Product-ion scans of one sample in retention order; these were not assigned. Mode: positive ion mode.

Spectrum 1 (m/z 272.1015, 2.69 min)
136.0673   100 | 119.0396   5 | 57.0364   2

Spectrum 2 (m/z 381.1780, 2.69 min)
136.0673   100 | 268.1121   36 | 114.0693   16

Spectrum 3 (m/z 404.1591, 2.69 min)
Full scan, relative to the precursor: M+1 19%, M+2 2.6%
136.0673   100 | 268.1167   22

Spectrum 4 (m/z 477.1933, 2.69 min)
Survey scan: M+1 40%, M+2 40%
136.0657   100 | 268.1167   18

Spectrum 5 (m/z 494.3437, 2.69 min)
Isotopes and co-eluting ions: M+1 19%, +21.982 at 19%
184.0797   100 | 322.3606   4 | 86.0964   3 | 104.1110   3 | 136.0706   3 | 268.1144   3 | 476.3282   3

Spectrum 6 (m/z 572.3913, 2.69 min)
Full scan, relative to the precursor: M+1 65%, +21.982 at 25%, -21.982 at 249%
572.3885   100 | 104.1110   67 | 184.0797   66 | 513.3203   58 | 494.3779   28 | 262.0577   11 | 554.3893   11 | 44.9468   6 | 86.0990   6 | 136.0755   6 | 181.0075   6 | 197.1930   6 | 202.1736   6 | 202.9777   6 | 250.2587   6 | 301.9944   6 | 313.7439   6 | 322.3656   6 | 370.7228   6 | 383.9599   6 | 476.3220   6 | 494.0686   6 | 495.8539   6 | 512.2797   6 | 541.6475   6 | 558.8123   6 | 406.1280   5 | 407.8774   5 | 408.8969   5 | 409.8467   5 | 413.0309   5 | 413.4194   5 | 414.1140   5 | 417.1482   5 | 417.8891   5 | 421.0870   5

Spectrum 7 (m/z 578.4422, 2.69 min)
578.4432   100 | 104.1125   54 | 184.0759   45 | 560.4281   20 | 572.3751   9 | 258.1164   6 | 300.1680   6 | 456.5007   6 | 513.3076   6 | 519.3079   6 | 124.9564   3 | 233.9696   3 | 240.8686   3 | 269.1025   3 | 356.2123   3 | 382.7190   3 | 395.3336   3 | 429.7773   3 | 433.0203   3 | 485.1501   3 | 501.3456   3 | 508.7138   3 | 518.3347   3 | 520.3717   3 | 535.3208   3 | 561.3001   3 | 576.6430   3 | 390.9698   3 | 391.8901   3 | 453.4431   3 | 457.8921   3 | 459.2855   3 | 459.7976   3 | 461.0672   3 | 461.2906   3 | 462.0092   3

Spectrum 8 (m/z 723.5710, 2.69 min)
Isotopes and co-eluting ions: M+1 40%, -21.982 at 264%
723.5777   100 | 664.5043   37 | 578.4432   9 | 540.4936   9 | 86.0990   4 | 184.0701   4 | 104.1125   3 | 146.9913   3 | 181.0150   3 | 518.3284   3 | 587.1863   3 | 168.8530   1 | 171.1912   1 | 178.0717   1 | 190.8546   1 | 198.8126   1 | 236.0443   1 | 251.7416   1 | 255.3085   1 | 256.3065   1 | 287.6855   1 | 311.6837   1 | 315.7336   1 | 319.2971   1 | 346.9604   1 | 348.0503   1 | 384.2960   1 | 385.3960   1 | 388.3842   1 | 396.3625   1 | 398.0263   1 | 548.2780   1 | 548.9396   1 | 552.4486   1 | 557.9721   1 | 560.4181   1

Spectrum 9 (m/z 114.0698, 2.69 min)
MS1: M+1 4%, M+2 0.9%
44.0515   100 | 43.0315   11 | 114.0708   3

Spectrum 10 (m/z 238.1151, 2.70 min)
120.0845   100 | 103.0583   7

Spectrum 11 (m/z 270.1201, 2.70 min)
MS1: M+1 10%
136.0657   100 | 137.0675   25 | 138.0680   11

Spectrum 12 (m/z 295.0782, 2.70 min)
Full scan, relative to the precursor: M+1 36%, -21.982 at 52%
159.0345   100 | 136.0673   18 | 137.0675   6 | 138.0680   3

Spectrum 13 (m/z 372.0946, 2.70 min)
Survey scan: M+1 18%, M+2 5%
136.0673   100 | 159.0327   6 | 191.0293   5 | 112.0550   4 | 85.0304   3 | 137.0691   2 | 177.0081   2 | 372.0959   2

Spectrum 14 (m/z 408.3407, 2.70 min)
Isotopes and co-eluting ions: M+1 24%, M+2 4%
408.3430   100 | 125.0035   39 | 86.0977   31 | 184.0816   25 | 60.0818   7 | 136.0640   5 | 166.0650   3 | 71.0750   1 | 98.9903   1 | 137.0691   1

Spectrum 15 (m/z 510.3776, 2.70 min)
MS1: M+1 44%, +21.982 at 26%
184.0797   100 | 408.3344   57 | 86.0977   17 | 125.0035   16 | 510.3761   9 | 104.1096   7 | 185.0782   4 | 395.8031   4 | 482.3403   4 | 492.3551   4

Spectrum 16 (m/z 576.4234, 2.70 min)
576.4271   100 | 518.3379   71 | 184.0797   70 | 104.1153   27 | 459.2523   27 | 86.0964   18 | 510.3888   18 | 517.3273   18 | 106.1152   9 | 111.9821   9 | 117.0454   9 | 155.0875   9 | 156.1500   9 | 181.0093   9 | 187.9572   9 | 195.9733   9 | 247.8855   9 | 249.2903   9 | 258.1412   9 | 267.2383   9 | 268.1167   9 | 305.7820   9 | 313.2437   9 | 314.7778   9 | 320.8081   9 | 370.6876   9 | 373.0019   9 | 383.7644   9 | 388.3759   9 | 393.3019   9 | 397.7459   9 | 405.2194   9 | 413.1280   9 | 414.2027   9 | 429.6811   9 | 479.1972   9

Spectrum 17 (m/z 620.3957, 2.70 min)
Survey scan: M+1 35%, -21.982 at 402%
620.3936   100 | 561.3101   81 | 104.1110   73 | 184.0835   20 | 518.3379   20 | 450.9716   13 | 501.2574   13 | 86.0964   7 | 87.9238   7 | 138.8801   7 | 144.0516   7 | 210.2171   7 | 225.9419   7 | 272.0453   7 | 284.0926   7 | 292.7154   7 | 296.0406   7 | 362.1625   7 | 380.3883   7 | 394.2892   7 | 420.2885   7 | 426.0155   7 | 448.9533   7 | 459.2734   7 | 474.2937   7 | 485.1656   7 | 517.2922   7 | 530.1632   7 | 558.4503   7 | 562.2594   7 | 569.3195   7 | 576.4473   7 | 583.2392   7 | 590.4021   7 | 593.0173   7 | 603.4255   7

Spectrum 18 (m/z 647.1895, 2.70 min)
512.1301   100 | 136.0657   73 | 647.1894   19 | 184.0758   11 | 561.3201   11 | 620.4111   11 | 104.1125   8 | 46.9944   4 | 82.9197   4 | 84.0406   4 | 117.0910   4 | 124.1205   4 | 137.0741   4 | 154.1195   4 | 175.9439   4 | 196.7709   4 | 219.2263   4 | 224.0678   4 | 227.8280   4 | 236.8353   4 | 262.8204   4 | 277.8829   4 | 300.9647   4 | 371.6948   4 | 396.7431   4 | 401.8936   4 | 404.1648   4 | 437.3064   4 | 488.5021   4 | 494.0373   4 | 510.3824   4 | 511.1288   4 | 521.5040   4 | 523.8687   4 | 531.3612   4 | 551.4250   4

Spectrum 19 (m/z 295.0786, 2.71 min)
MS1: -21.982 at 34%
159.0327   100 | 137.0691   4 | 136.0689   3

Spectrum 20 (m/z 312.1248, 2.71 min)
136.0640   100 | 159.0345   11 | 141.0398   5

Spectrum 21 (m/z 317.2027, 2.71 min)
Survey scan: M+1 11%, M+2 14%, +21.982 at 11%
254.1667   100 | 196.1779   87 | 272.1728   24 | 136.0689   23 | 97.0148   21 | 237.1425   21 | 95.0838   17 | 132.0143   17 | 137.0477   17 | 147.0850   17 | 271.1930   17 | 300.1850   17 | 69.0704   13 | 76.0219   13 | 149.1391   13 | 177.1334   13 | 181.0169   13 | 194.1596   13 | 67.0589   8 | 81.0694   8 | 86.9920   8 | 91.0559   8 | 123.0331   8 | 133.1033   8 | 135.1247   8 | 159.1249   8 | 161.1344   8 | 193.1134   8 | 197.1575   8 | 211.1208   8 | 213.1390   8 | 226.1785   8 | 238.1933   8 | 86.0091   4 | 139.1269   4 | 141.0197   4

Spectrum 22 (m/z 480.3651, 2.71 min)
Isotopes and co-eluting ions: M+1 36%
480.3670   100 | 104.1096   42 | 240.1102   13 | 86.0990   12 | 181.0320   10 | 339.3068   8 | 184.0816   5 | 125.0035   2 | 60.0818   2 | 166.0704   2 | 254.1667   2 | 71.0869   1 | 147.0850   1 | 196.1760   1 | 279.2832   1 | 281.0687   1 | 462.3506   1

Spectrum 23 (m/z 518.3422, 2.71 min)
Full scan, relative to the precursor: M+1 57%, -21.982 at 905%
459.2704   100 | 146.9861   55 | 184.0777   45 | 313.2910   31 | 86.0990   23 | 136.0689   20 | 268.1144   11 | 508.4095   11 | 104.1096   5 | 240.1080   5 | 335.2650   5 | 367.3454   5 | 372.0878   5 | 457.8920   5 | 490.3427   5 | 71.0774   3 | 75.0399   3 | 81.0795   3 | 108.9013   3 | 112.9016   3 | 114.9340   3 | 125.0051   3 | 145.0282   3 | 147.9880   3 | 159.0717   3 | 182.7986   3 | 196.0244   3 | 206.1233   3 | 235.9925   3 | 239.2529   3 | 257.2546   3 | 342.9147   3 | 362.3203   3 | 381.3208   3 | 463.0943   3 | 477.8722   3

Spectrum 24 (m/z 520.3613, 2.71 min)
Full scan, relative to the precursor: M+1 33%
184.0797   100 | 136.0689   4 | 86.0977   3 | 459.2704   3 | 518.3347   3 | 502.3593   2

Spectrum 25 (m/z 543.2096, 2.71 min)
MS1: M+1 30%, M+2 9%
408.1499   100 | 136.0657   98 | 184.0797   10 | 390.1421   10 | 276.1053   8 | 350.1404   5 | 360.1220   4 | 543.2023   3

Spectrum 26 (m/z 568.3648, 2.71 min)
184.0797   100 | 568.3608   35 | 104.1110   17 | 408.1527   17 | 136.0640   12 | 550.3596   6 | 86.0977   4 | 350.1378   4 | 390.1421   4 | 432.3596   4 | 276.0912   2 | 543.2088   2

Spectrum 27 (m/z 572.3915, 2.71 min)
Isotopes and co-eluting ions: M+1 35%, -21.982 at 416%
513.3171   100 | 104.1110   99 | 184.0777   91 | 568.3676   32 | 262.0623   16 | 86.1029   11 | 136.0640   11 | 186.0814   11 | 268.1144   11 | 327.8974   11 | 509.2877   11 | 550.3431   11 | 554.3727   11 | 60.0796   5 | 80.9530   5 | 83.0810   5 | 105.1187   5 | 106.0342   5 | 112.8986   5 | 114.8994   5 | 137.9690   5 | 146.9861   5 | 147.1787   5 | 174.1756   5 | 185.0859   5 | 210.2070   5 | 212.1860   5 | 222.8221   5 | 231.9854   5 | 291.9729   5 | 292.7154   5 | 296.0285   5 | 308.2469   5 | 352.2473   5 | 367.3265   5 | 389.1767   5

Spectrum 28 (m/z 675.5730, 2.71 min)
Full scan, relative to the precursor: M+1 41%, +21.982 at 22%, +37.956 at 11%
184.0797   100 | 675.5814   11 | 513.3140   2

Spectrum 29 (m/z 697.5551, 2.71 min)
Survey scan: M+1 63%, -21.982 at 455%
697.5500   100 | 184.0797   98 | 638.4845   53 | 675.5777   24 | 514.4768   15 | 545.3465   8 | 55.0605   4 | 86.0964   4 | 104.1067   4 | 163.9007   4 | 208.0385   4 | 254.8932   4 | 273.3147   4 | 293.0594   4 | 295.0886   4 | 295.8036   4 | 318.6971   4 | 372.8988   4 | 386.8734   4 | 421.3783   4 | 441.3301   4 | 468.1313   4 | 508.9167   4 | 565.8742   4 | 601.0768   4 | 606.8135   4 | 607.3502   4 | 639.1274   4 | 642.7850   4 | 657.5559   4 | 660.6516   4 | 668.5461   4 | 675.2015   4 | 692.9735   4 | 516.3369   3 | 519.9357   3

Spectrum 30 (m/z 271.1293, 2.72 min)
137.0674   100 | 136.0705   83 | 138.0729   12 | 139.0754   5 | 85.0316   4 | 89.0540   4 | 120.0413   4

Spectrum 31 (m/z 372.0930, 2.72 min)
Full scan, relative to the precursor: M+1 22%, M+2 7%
136.0656   100 | 191.0233   5 | 137.0707   2 | 119.0394   2

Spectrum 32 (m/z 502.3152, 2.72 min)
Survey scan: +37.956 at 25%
361.2801   100 | 136.0672   53 | 269.2383   17 | 443.2834   14 | 44.0515   10 | 69.0716   10 | 203.1838   10 | 67.0553   7 | 79.0536   7 | 81.0731   7 | 91.0572   7 | 93.0745   7 | 97.0659   7 | 107.0902   7 | 117.0757   7 | 119.0931   7 | 121.1045   7 | 129.0614   7 | 131.0906   7 | 137.0657   7 | 147.1241   7 | 171.1212   7 | 191.0214   7 | 191.1788   7 | 216.0705   7 | 243.2210   7 | 330.2962   7 | 459.2790   7 | 133.1016   3 | 135.1229   3 | 145.1042   3 | 157.1102   3 | 159.1265   3 | 162.1832   3 | 163.1511   3 | 175.1543   3

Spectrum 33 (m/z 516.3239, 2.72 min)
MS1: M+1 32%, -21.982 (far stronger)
457.2573   100 | 516.3268   63 | 146.9826   48 | 311.2717   35 | 86.0963   15 | 333.2477   15 | 361.2935   15 | 443.2745   15 | 83.0886   10 | 230.1629   10 | 473.3113   10 | 502.3400   10 | 133.1064   5 | 161.1379   5 | 164.9728   5 | 175.1152   5 | 301.0912   5 | 392.2098   5 | 466.8881   5 | 468.5506   5 | 502.1888   5 | 296.7250   4 | 297.1342   4 | 300.1214   4 | 363.2997   4 | 364.9275   4 | 365.3599   4 | 368.1212   4 | 372.8469   4 | 374.9775   4 | 375.7453   4 | 377.7393   4 | 378.9914   4 | 380.1002   4 | 380.3085   4 | 380.9226   4

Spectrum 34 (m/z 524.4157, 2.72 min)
184.0795   100 | 104.1095   56 | 506.3799   14 | 86.0963   4 | 457.2513   3 | 185.0838   2 | 186.0870   2 | 341.3158   2

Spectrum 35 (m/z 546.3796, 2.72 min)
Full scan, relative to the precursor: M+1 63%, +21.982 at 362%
184.0795   100 | 104.1095   59 | 524.3895   48 | 487.3003   21 | 506.3799   16 | 268.1118   12 | 136.0639   10 | 185.0838   7 | 528.3781   7 | 86.0989   5 | 186.0889   5 | 258.1274   5 | 279.1139   5 | 341.3288   5 | 411.1646   5 | 106.1166   2 | 146.9860   2 | 162.9627   2 | 312.7164   2 | 361.2748   2 | 364.1547   2 | 383.3127   2 | 392.1235   2 | 410.1536   2 | 471.5244   2 | 485.2301   2 | 486.2646   2 | 503.2381   2 | 504.8409   2 | 510.4645   2 | 397.0956   2 | 397.9166   2 | 400.1737   2 | 406.3741   2 | 407.4627   2 | 412.0856   2

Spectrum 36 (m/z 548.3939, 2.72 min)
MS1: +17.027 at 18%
184.0814   100 | 104.1081   47 | 546.3902   11 | 407.2727   8 | 530.3925   8 | 60.0828   6 | 86.0976   6 | 258.1274   6 | 268.1049   6 | 365.3142   6 | 487.2848   6 | 489.2971   6 | 505.2389   6 | 58.0480   3 | 105.0537   3 | 116.0728   3 | 125.0018   3 | 136.0557   3 | 164.0157   3 | 172.7853   3 | 179.0124   3 | 181.0205   3 | 184.8449   3 | 185.0742   3 | 186.0928   3 | 252.7570   3 | 257.1394   3 | 270.1199   3 | 279.0928   3 | 336.2561   3 | 363.3104   3 | 385.2743   3 | 469.2597   3 | 491.8402   3 | 528.3651   3 | 530.1725   3

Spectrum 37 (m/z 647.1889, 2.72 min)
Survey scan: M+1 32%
512.1297   100 | 136.0672   77 | 184.0814   40 | 548.3959   10 | 104.1109   4 | 511.1220   4 | 119.0394   2 | 137.0493   2 | 247.1601   2 | 262.0484   2 | 263.0344   2 | 279.0951   2 | 310.2336   2 | 329.3544   2 | 371.2747   2 | 471.8051   2 | 473.2165   2 | 489.2319   2 | 493.1033   2 | 494.1087   2 | 505.2357   2 | 510.5439   2 | 510.8647   2 | 514.8749   2 | 516.6846   2 | 518.2063   2 | 521.0158   2 | 530.3699   2 | 587.3527   2 | 595.1920   2 | 645.5024   2

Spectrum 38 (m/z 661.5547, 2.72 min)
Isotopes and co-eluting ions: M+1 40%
184.0776   100 | 512.1297   20 | 136.0656   15 | 647.1888   9 | 164.9836   6 | 504.5757   6 | 117.1183   3 | 125.9164   3 | 131.0697   3 | 149.9433   3 | 168.1924   3 | 186.2021   3 | 209.0591   3 | 217.8114   3 | 249.9540   3 | 263.2031   3 | 268.1211   3 | 273.3331   3 | 307.0733   3 | 313.7237   3 | 355.7400   3 | 367.4286   3 | 369.2438   3 | 375.0455   3 | 377.7530   3 | 379.9687   3 | 416.2069   3 | 416.9642   3 | 451.0130   3 | 458.1984   3 | 488.7502   3 | 490.8807   3 | 493.5466   3 | 498.2817   3 | 518.3246   3 | 532.2065   3

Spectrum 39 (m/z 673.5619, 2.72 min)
184.0795   100 | 673.5550   16 | 537.4294   4 | 655.5532   4 | 86.1029   3 | 125.0034   3 | 444.5359   3 | 631.6027   3 | 641.5167   3

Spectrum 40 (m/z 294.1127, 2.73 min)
136.0656   100 | 113.0449   8 | 99.0280   4 | 73.0301   3 | 69.0354   3

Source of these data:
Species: Homo sapiens
Instrument: ABI Sciex 6600 TripleTOF
Study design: Untargeted metabolomics of MCF-7 breast cancer cells comparing control cells with YEATS4 knockdown cells. The study tests how this histone crotonylation reader affects fatty acid metabolism. Pooled QC samples were also run.
Run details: strain: MCF-7; material: breast cancer cells; genotype: YEATS6 knockdown; sample source: MCF-7 cell
Dataset: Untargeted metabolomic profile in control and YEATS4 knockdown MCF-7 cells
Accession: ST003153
